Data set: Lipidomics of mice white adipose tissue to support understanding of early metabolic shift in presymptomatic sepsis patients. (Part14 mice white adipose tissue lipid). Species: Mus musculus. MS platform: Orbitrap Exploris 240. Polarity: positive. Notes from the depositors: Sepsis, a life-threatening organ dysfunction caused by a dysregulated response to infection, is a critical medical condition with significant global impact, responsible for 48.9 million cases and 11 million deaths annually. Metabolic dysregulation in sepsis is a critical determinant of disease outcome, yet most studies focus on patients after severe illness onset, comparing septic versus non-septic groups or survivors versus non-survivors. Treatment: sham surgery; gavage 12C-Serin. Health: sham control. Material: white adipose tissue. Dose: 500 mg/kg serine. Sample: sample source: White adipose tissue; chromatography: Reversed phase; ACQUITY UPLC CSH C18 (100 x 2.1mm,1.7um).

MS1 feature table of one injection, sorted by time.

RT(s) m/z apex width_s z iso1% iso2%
249 685.185 3.1e5 4 - - -
249 723.143 2.8e5 4 1 59 51
249 759.277 2.2e5 11 - - -
249 577.126 1.9e5 4 1 54 -
249 471.300 1.5e5 4 - - -
249 730.245 8.2e5 5 1 62 49
249 312.326 7.4e5 5 1 22 -
249 706.212 6.2e5 5 1 33 -
249 707.169 2.9e5 5 1 57 37
249 489.055 2.2e5 4 - - -
249 297.279 1.9e5 5 - - -
249 687.186 1.7e5 6 - - -
250 746.261 1.7e5 5 1 54 -
250 344.228 1.4e5 55 - - -
250 616.463 1.4e5 54 - - -
250 361.366 1.4e5 26 - - -
250 614.483 1.4e5 39 - - -
251 1006.767 1.1e6 5 1 60 24
251 503.107 5.9e5 4 1 43 38
251 299.062 5.3e5 5 - - -
251 336.260 3.7e5 5 3 89 -
251 594.160 2.2e5 5 - - -
251 779.250 1.7e5 6 - - -
251 760.463 1.5e5 54 - - -
251 610.239 1.5e5 3 1 61 -
251 817.944 1.4e5 20 - - -
251 652.285 1.4e5 3 - - -
251 638.271 6.7e5 3 1 49 39
251 617.152 3.1e5 4 1 47 61
251 593.158 2.6e5 5 - - -
251 598.155 2.0e5 3 1 42 -
251 656.226 1.8e5 9 1 66 46
251 209.102 1.6e5 3 - - -
251 623.235 1.6e5 3 - - -
251 892.542 1.4e5 54 - - -
252 536.165 1.5e5 5 - - -
252 555.176 1.4e5 35 - - -
253 822.146 4.7e5 4 1 70 71
253 955.569 1.5e5 3 - - -
253 538.447 2.4e5 4 - - -
253 934.638 2.2e5 4 1 70 -
254 642.211 7.0e5 4 1 60 37
255 801.552 1.4e5 4 1 59 -
257 852.229 2.6e5 5 1 86 75
257 730.245 7.1e5 4 1 69 48
257 685.186 4.5e5 4 1 71 50
257 758.276 3.9e5 4 1 67 52
257 669.177 2.1e5 4 - - -
257 723.143 1.9e5 5 1 61 64
257 707.170 1.9e5 4 1 52 48
257 505.087 1.8e5 5 1 40 28
260 538.182 1.8e5 5 1 41 34
261 326.342 1.6e5 5 - - -
263 223.064 2.3e5 16 - - -
263 808.223 1.9e5 9 1 61 44
263 727.143 3.6e5 7 1 72 -
263 653.441 1.8e5 4 1 35 -
263 336.260 1.8e5 5 3 43 -
264 726.530 1.5e6 5 1 51 13
264 670.468 9.8e5 4 1 45 11
264 822.147 6.2e5 5 1 80 68
264 1006.768 3.6e5 5 1 67 28
264 698.499 3.2e5 5 1 50 -
264 712.515 2.5e5 4 1 48 -
265 503.887 1.2e6 5 2 62 -
265 714.250 2.3e5 5 1 65 50
265 429.089 1.4e5 13 - - -
265 783.110 5.7e5 6 1 66 48
265 804.227 5.2e5 7 1 76 53
265 818.241 2.2e5 7 - - -
265 819.242 2.1e5 7 1 63 41
266 790.212 1.6e6 7 1 67 54
266 853.230 2.2e5 5 1 82 -
267 668.178 4.6e5 5 - - -
267 667.177 6.6e5 7 - - -
267 730.245 3.9e5 5 1 66 62
267 780.191 3.7e5 10 1 71 66
267 669.175 3.6e5 5 1 45 15
267 496.473 3.4e5 5 1 38 -
268 758.276 2.4e5 9 1 76 51
269 422.399 1.4e6 5 1 29 5
269 354.300 1.4e5 5 - - -
269 445.120 1.3e6 5 1 39 22
269 580.228 7.3e5 5 1 45 37
269 355.070 4.3e5 5 1 36 24
269 221.084 2.3e5 5 - - -
269 535.170 1.9e5 9 - - -
269 778.916 1.7e5 43 - - -
269 573.126 1.6e5 5 1 60 34
269 848.516 1.5e5 54 - - -
270 972.164 3.0e5 9 1 85 83
270 239.095 2.0e5 5 - - -
270 440.358 1.4e5 54 - - -
271 423.326 9.1e5 5 - - -
271 446.315 2.9e5 5 1 30 -
271 205.122 2.0e5 5 - - -
271 817.276 1.5e5 25 - - -
273 843.603 1.4e6 5 1 64 18
273 857.615 1.2e6 5 1 57 17
273 842.579 3.5e5 5 - - -
